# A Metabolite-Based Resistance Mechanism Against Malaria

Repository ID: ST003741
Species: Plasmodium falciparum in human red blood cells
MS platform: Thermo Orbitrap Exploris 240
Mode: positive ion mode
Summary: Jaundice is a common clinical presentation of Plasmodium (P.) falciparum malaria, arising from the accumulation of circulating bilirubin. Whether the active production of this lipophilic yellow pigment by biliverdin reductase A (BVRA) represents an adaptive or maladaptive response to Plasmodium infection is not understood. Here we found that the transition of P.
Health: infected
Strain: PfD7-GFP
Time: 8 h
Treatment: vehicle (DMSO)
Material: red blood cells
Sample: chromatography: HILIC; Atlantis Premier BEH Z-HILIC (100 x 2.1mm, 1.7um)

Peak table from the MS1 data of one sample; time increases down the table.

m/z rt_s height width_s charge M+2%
485.2264 584 1.7e5 7 - -
857.3326 584 1.5e5 6 - -
258.1095 585 4.9e5 10 - -
265.1018 585 4.5e5 15 - -
761.3621 585 1.5e5 4 - -
537.1163 585 1.3e5 5 - -
745.2711 585 5.8e5 6 1 -
734.2776 585 5.7e5 12 2 -
137.0455 585 9.3e4 7 - -
247.1284 586 3.9e5 8 - -
756.2592 586 2.5e5 15 - -
502.1850 586 2.2e5 8 - -
194.1171 586 2.1e5 3 - -
144.0653 586 8.9e4 337 - -
759.2663 587 4.7e5 4 - -
76.0391 587 3.0e5 4 - -
302.1140 587 2.1e5 6 - -
298.1619 587 1.7e5 4 - -
166.0860 587 8.6e4 105 - -
521.1677 588 5.1e5 5 - -
184.9853 588 3.1e5 51 - -
537.1417 588 2.6e5 4 - -
298.1538 588 1.4e5 4 - -
274.0918 588 1.2e5 8 - -
132.0765 588 9.4e4 11 - -
460.2758 588 7.7e4 4 - -
283.0694 589 5.3e5 5 1 3
299.0433 589 3.7e5 5 - -
279.6857 589 2.2e5 10 - -
217.1043 589 1.1e5 59 - -
210.1096 589 8.1e4 4 - -
543.1495 589 7.8e4 4 - -
406.1314 590 2.1e5 7 1 -
422.1053 590 1.3e5 6 - -
162.1122 590 1.2e5 19 - -
305.3028 591 1.9e5 362 - -
194.1173 592 4.8e5 26 - -
129.1021 592 2.2e5 44 - -
368.2192 592 1.4e5 7 - -
132.1017 593 4.4e5 71 - -
102.1275 593 2.8e5 18 - -
113.1071 594 5.1e5 11 - -
76.0391 594 3.8e5 9 - -
154.1336 594 3.4e5 14 1 -
199.1206 594 1.9e5 10 1 -
118.0860 595 5.7e5 9 - -
203.2227 595 3.4e5 38 1 -
167.1540 595 1.6e5 361 1 -
210.1962 595 9.6e4 148 - -
472.2395 596 1.0e5 10 1 -
619.3525 596 8.5e4 31 - -
147.0719 597 1.7e5 7 - -
527.1417 597 8.3e4 12 - -
207.0139 597 2.6e5 13 1 8
90.0547 597 2.5e5 9 - -
148.0732 597 2.1e5 5 - -
252.1439 597 2.0e5 13 1 -
101.0707 597 1.9e5 6 - -
359.0909 597 1.9e5 13 1 -
371.0466 597 1.3e5 9 - -
375.0651 597 8.2e4 8 - -
113.1072 598 4.3e5 7 - -
250.0949 598 1.9e5 13 - -
337.1090 598 1.3e5 9 - -
167.0215 598 1.2e5 8 - -
505.1598 598 8.7e4 10 - -
147.0812 598 8.4e4 8 - -
495.1336 598 7.5e4 9 - -
262.1281 598 6.9e4 7 - -
350.0625 598 6.9e4 10 - -
385.1746 599 3.5e5 9 1 -
315.1271 599 2.2e5 8 1 -
151.0475 599 2.0e5 8 - -
477.1609 599 1.2e5 8 - -
349.0646 599 8.9e4 10 - -
372.0442 599 7.5e4 11 - -
225.1264 600 4.6e5 12 1 -
152.0315 600 1.9e5 8 - -
234.1210 600 1.3e5 13 - -
331.0920 600 8.7e4 11 - -
293.0838 600 8.4e4 8 - -
492.1255 601 3.9e5 5 1 -
514.1073 601 3.6e5 6 1 -
346.0565 601 2.5e5 6 - -
245.9930 601 2.5e5 6 - -
682.1580 601 1.7e5 6 1 -
530.0812 601 1.3e5 5 - -
698.1318 601 8.3e4 5 - -
660.1762 601 7.3e4 5 - -
191.1136 601 7.3e4 9 - -
638.1945 601 6.7e4 6 - -
83.0602 602 2.0e5 7 - -
494.8110 602 1.3e5 5 - -
470.8111 602 7.0e4 4 - -
233.1129 606 7.3e4 11 - -
182.1649 607 1.9e5 146 - -
352.1168 607 7.0e4 8 - -
130.1589 608 3.1e5 10 - -
97.0758 609 8.8e4 294 - -
113.1072 609 4.3e5 12 - -
115.1228 609 4.1e5 82 1 -
331.0598 610 1.4e5 7 - -
191.1388 610 7.9e4 8 - -
305.1241 610 7.1e4 10 - -
118.0861 611 5.3e5 14 1 2
177.0244 611 4.8e5 9 1 -
192.9984 611 1.9e5 11 - -
171.0165 611 1.4e5 4 - -
252.1440 611 1.1e5 9 - -
343.0155 611 6.8e4 8 - -
247.1085 613 3.7e5 8 - -
225.1265 613 3.6e5 9 1 -
87.0551 613 3.3e5 8 - -
155.0425 613 2.2e5 6 - -
303.0608 613 1.0e5 7 - -
434.1271 613 9.3e4 7 - -
116.0341 613 8.1e4 8 - -
321.0336 613 7.2e4 7 - -
318.0253 614 2.3e5 6 - -
284.1062 614 1.9e5 8 1 -
104.1068 614 9.6e4 8 - -
472.0606 614 9.3e4 5 - -
88.0391 614 8.7e4 8 - -
231.9775 614 8.4e4 6 - -
537.1942 614 7.8e4 5 - -
450.0787 614 7.2e4 5 - -
113.1072 615 4.8e5 13 - -
184.1806 615 3.0e5 150 - -
700.8611 615 1.9e5 15 2 -
291.0145 615 1.0e5 6 - -
118.0861 616 5.1e5 13 - -
72.0807 616 2.8e5 76 - -
60.0443 616 1.6e5 11 - -
365.1050 616 7.0e4 12 - -
110.0568 617 1.1e5 8 - -
494.8112 618 1.5e5 6 1 -
117.1384 618 8.7e4 153 - -
102.1275 619 2.5e5 56 - -
116.1068 619 1.0e5 149 - -
144.1381 620 6.8e4 111 - -
146.1650 622 4.2e5 42 - -
194.1173 622 3.9e5 6 - -
245.1130 623 3.7e5 11 1 -
143.1541 625 1.1e5 126 - -
231.0971 626 3.5e5 3 - -
276.1550 626 8.2e4 9 - -
114.0911 627 1.5e5 216 - -
194.1172 628 3.7e5 6 - -
113.1071 629 4.3e5 32 - -
494.8108 629 1.4e5 3 - -
303.8832 629 7.4e4 3 - -
247.0574 630 1.5e5 7 - -
189.1343 631 2.7e5 10 1 -
195.1544 631 1.3e5 10 - -
184.9853 632 2.8e5 67 - -
130.1588 633 3.3e5 89 1 -
593.3445 633 1.7e5 19 2 -
230.1132 634 5.9e5 4 - -
194.1172 634 3.7e5 4 - -
255.1006 637 4.2e5 7 - -
365.1049 637 2.8e5 7 1 -
220.1053 637 1.7e5 10 - -
433.0923 637 1.6e5 8 - -
381.0788 637 9.4e4 6 - -
449.0662 637 8.5e4 8 - -
427.0753 637 8.2e4 9 - -
345.1261 637 7.5e4 6 - -
360.1496 637 7.1e4 7 - -
323.1445 638 4.2e5 9 1 -
344.0906 638 1.8e5 7 1 -
195.0795 639 4.8e5 4 - -
239.1169 640 6.9e4 8 - -
274.0918 645 5.3e5 8 1 -
314.0843 645 1.5e5 7 1 -
292.1024 645 1.1e5 8 - -
375.2233 646 4.8e5 9 1 -
194.1173 646 3.8e5 14 - -
494.8110 647 1.5e5 3 - -
841.2777 649 7.5e4 5 - -
203.2227 649 7.2e4 5 - -
198.0847 650 2.2e5 10 - -
159.0762 650 1.9e5 10 1 -
194.1173 654 4.2e5 7 - -
192.0241 655 4.2e5 4 1 -
74.0971 655 3.2e5 5 - -
214.0587 655 2.8e5 5 - -
148.0629 655 2.6e5 9 - -
118.0861 656 5.0e5 32 - -
199.1268 656 2.1e5 11 - -
207.9980 656 1.3e5 11 - -
361.0591 656 1.2e5 9 - -
247.1084 656 9.8e4 9 - -
841.2223 656 8.7e4 3 - -
374.0124 656 7.4e4 9 - -
355.0421 656 7.1e4 11 - -
370.0518 656 6.9e4 13 - -
348.0699 657 4.2e5 16 1 -
263.0823 657 3.9e5 9 1 -
288.2027 657 1.4e5 6 - -
277.0615 657 1.3e5 9 - -
480.1130 657 9.9e4 7 - -
148.0561 657 9.8e4 3 - -
194.1172 658 4.2e5 14 - -
225.1265 658 4.1e5 9 1 -
218.1245 658 3.6e5 6 1 -
524.2820 658 2.4e5 7 1 -
333.0601 658 2.1e5 9 1 -
351.0328 658 1.5e5 9 - -
147.0763 658 1.4e5 8 - -
373.0147 658 1.1e5 8 - -
352.0305 658 1.1e5 8 - -
184.0731 658 8.4e4 9 - -
153.0770 659 5.8e5 7 - -
841.1661 659 1.2e5 6 - -
290.1343 659 1.1e5 6 - -
351.1580 659 8.2e4 7 - -
168.0686 659 6.7e4 13 - -
102.0548 660 6.0e5 7 - -
517.0594 660 1.8e5 6 - -
231.0972 660 1.6e5 14 1 -
177.0867 660 1.2e5 8 - -
227.0337 660 9.6e4 12 - -
170.0421 660 8.3e4 7 - -
495.0776 660 3.0e5 5 1 -
470.1088 660 1.9e5 4 1 -
246.9770 660 1.4e5 4 - -
348.0245 660 1.3e5 6 - -
642.1304 660 7.8e4 5 - -
132.0766 660 7.1e4 10 - -
233.1605 661 2.9e5 7 1 -
890.5873 661 1.0e5 5 - -
890.6460 661 9.7e4 8 - -
439.1792 662 1.5e5 8 1 -
455.1532 662 1.4e5 7 - -
118.0861 663 4.9e5 51 - -
374.3008 663 1.4e5 44 - -
397.2051 663 1.0e5 7 - -
890.8233 663 7.2e4 6 - -
216.0628 666 5.7e5 8 1 -
238.0448 666 1.1e5 8 - -
841.2219 668 1.1e5 4 - -
289.1578 671 1.1e5 13 - -
194.1172 673 3.8e5 7 - -
841.3895 674 9.6e4 6 - -
369.0756 676 1.1e5 7 - -
392.1515 676 7.3e4 6 - -
375.3212 677 1.6e5 94 - -
288.1009 678 1.1e5 7 - -
346.0465 679 2.7e5 7 1 -
352.0546 679 1.6e5 10 1 -
615.1740 679 1.4e5 6 - -
409.1535 679 1.1e5 6 - -
368.0284 679 8.8e4 8 - -
346.0377 679 7.1e4 7 - -
194.1173 680 3.9e5 13 - -
637.1560 680 1.2e5 5 1 -
309.0886 680 9.4e4 6 - -
374.1553 685 9.0e4 7 - -
219.0973 685 6.8e4 9 - -
890.8823 687 7.7e4 4 - -
309.1288 688 1.8e5 7 - -
252.1075 688 1.6e5 6 - -
796.9480 688 7.9e4 11 - -
841.5005 689 1.1e5 7 - -
194.1173 691 3.6e5 6 - -
457.1680 691 3.3e5 8 1 9
156.1493 691 2.8e5 8 1 -
240.1803 692 1.4e5 76 - -
841.3336 693 1.5e5 6 - -
474.1031 695 3.4e5 6 1 -
797.2116 695 9.6e4 8 - -
179.6298 696 2.0e5 5 - -
74.0950 697 9.8e4 13 - -
113.1071 698 4.1e5 40 - -
125.9860 699 2.3e5 90 - -
797.0532 699 1.3e5 4 - -
890.5286 700 8.9e4 6 - -
113.1071 700 3.9e5 4 - -
194.1173 700 3.6e5 6 - -
207.1550 700 1.3e5 21 - -
890.6467 701 2.2e5 7 - -
284.2064 701 1.2e5 137 - -
411.2961 701 1.0e5 21 - -
146.1650 702 5.3e5 22 - -
841.3893 702 1.4e5 6 - -
115.1228 704 3.4e5 83 - -
185.6298 704 2.2e5 6 - -
370.2463 704 7.1e4 11 - -
797.1583 705 1.3e5 7 - -
890.4687 705 1.2e5 7 - -
113.1071 706 4.0e5 6 - -
194.1172 706 3.9e5 7 - -
357.2637 706 2.2e5 13 1 -
797.0518 706 1.7e5 6 - -
890.8226 706 1.7e5 10 - -
841.5003 706 1.5e5 5 - -
841.5562 706 1.1e5 12 - -
179.6269 706 1.0e5 10 - -
306.0928 706 7.6e4 6 - -
253.0849 706 7.1e4 7 - -
446.2602 707 1.6e5 9 1 -
223.6338 707 1.3e5 7 - -
890.9997 707 1.2e5 9 - -
797.3170 707 1.1e5 11 - -
757.4001 707 6.7e4 15 - -
393.3386 708 7.1e4 36 - -
276.1185 708 7.0e4 6 - -
797.0001 709 2.2e5 7 - -
841.1668 709 1.9e5 10 - -
890.9409 709 1.3e5 14 - -
838.8878 709 7.6e4 6 - -
840.3868 709 6.8e4 15 - -
840.4989 709 6.7e4 7 - -
358.2464 710 3.6e5 14 - -
387.0097 710 2.5e5 17 1 -
841.2777 710 2.5e5 15 - -
428.2861 710 2.2e5 10 1 -
393.0177 710 1.9e5 19 - -
797.1059 710 1.5e5 7 - -
428.0273 710 1.1e5 17 - -
490.2499 710 1.1e5 8 - -
157.1333 710 1.1e5 198 - -
408.9916 710 9.6e4 19 - -
852.1384 710 9.6e4 12 - -
309.1289 710 9.4e4 8 - -
189.1343 710 9.2e4 6 - -
191.1387 710 8.2e4 8 - -
521.0671 710 6.9e4 10 - -
303.0675 711 1.1e5 7 - -
180.1316 711 9.2e4 8 - -
394.1119 711 7.3e4 15 - -
719.0825 711 2.7e5 9 1 -
796.9475 711 1.7e5 6 - -
841.6126 711 1.2e5 8 - -
350.1010 711 8.0e4 19 - -
199.6415 711 7.1e4 13 - -
860.5011 711 6.9e4 7 - -
482.0913 712 4.7e5 7 1 -
757.2517 712 1.3e5 6 - -
350.0510 712 1.3e5 13 - -
300.2013 712 1.2e5 349 - -
138.0580 712 9.3e4 8 - -
889.8799 712 8.8e4 7 - -
432.0560 712 8.5e4 7 - -
88.0391 712 7.9e4 7 - -
520.0380 712 7.5e4 7 - -
194.1173 713 3.8e5 7 - -
619.0183 714 3.1e5 39 1 -
273.9880 714 1.6e5 4 - -
232.9614 714 1.5e5 4 - -
205.0816 716 1.5e5 7 - -
203.1388 716 8.0e4 8 - -
194.1173 717 3.9e5 5 - -
336.1398 717 2.1e5 8 1 -
249.1078 718 4.8e5 7 1 -
619.3526 719 3.1e5 40 1 -
797.1587 722 1.3e5 4 - -
156.0718 722 8.1e4 5 - -
504.1232 723 2.9e5 9 - -
156.0722 723 8.6e4 5 - -
253.1292 723 7.7e4 7 - -
194.1172 724 3.7e5 28 - -
526.1050 724 1.3e5 9 1 -
254.9934 724 5.2e5 4 - -
364.0573 724 7.7e4 3 - -
175.1438 725 5.8e5 7 1 -
797.2639 725 1.8e5 6 - -
759.4012 725 8.4e4 10 - -
115.0878 726 2.3e5 10 - -
157.0735 726 2.1e5 9 - -
194.0323 726 1.8e5 6 - -
258.0016 726 1.5e5 11 - -
200.0404 726 1.5e5 10 - -
274.1030 726 1.3e5 6 - -
240.0289 726 9.7e4 10 - -
203.2227 726 9.2e4 10 - -
184.0786 726 7.8e4 9 - -
123.0551 727 4.5e5 6 - -
619.6870 727 1.7e5 39 - -
306.1291 727 1.5e5 7 - -
111.0551 727 1.2e5 14 - -
161.0932 727 9.9e4 9 - -
260.1965 727 7.0e4 7 - -
490.2500 728 3.5e5 8 1 -
348.1397 728 9.8e4 7 - -
73.7909 729 1.3e5 5 - -
189.1539 730 2.8e5 8 - -
189.1550 730 2.2e5 7 - -
796.8938 730 1.3e5 18 - -
840.9987 730 9.5e4 17 - -
841.6675 730 8.2e4 18 - -
191.0660 732 1.1e5 7 - -
130.0860 733 3.6e5 11 - -
796.8421 733 1.4e5 7 - -
757.3022 733 1.3e5 4 - -
893.0578 733 9.3e4 8 - -
759.5009 733 7.6e4 8 - -
73.7910 734 6.0e5 5 - -
102.1275 734 2.4e5 271 - -
708.0792 734 1.0e5 10 - -
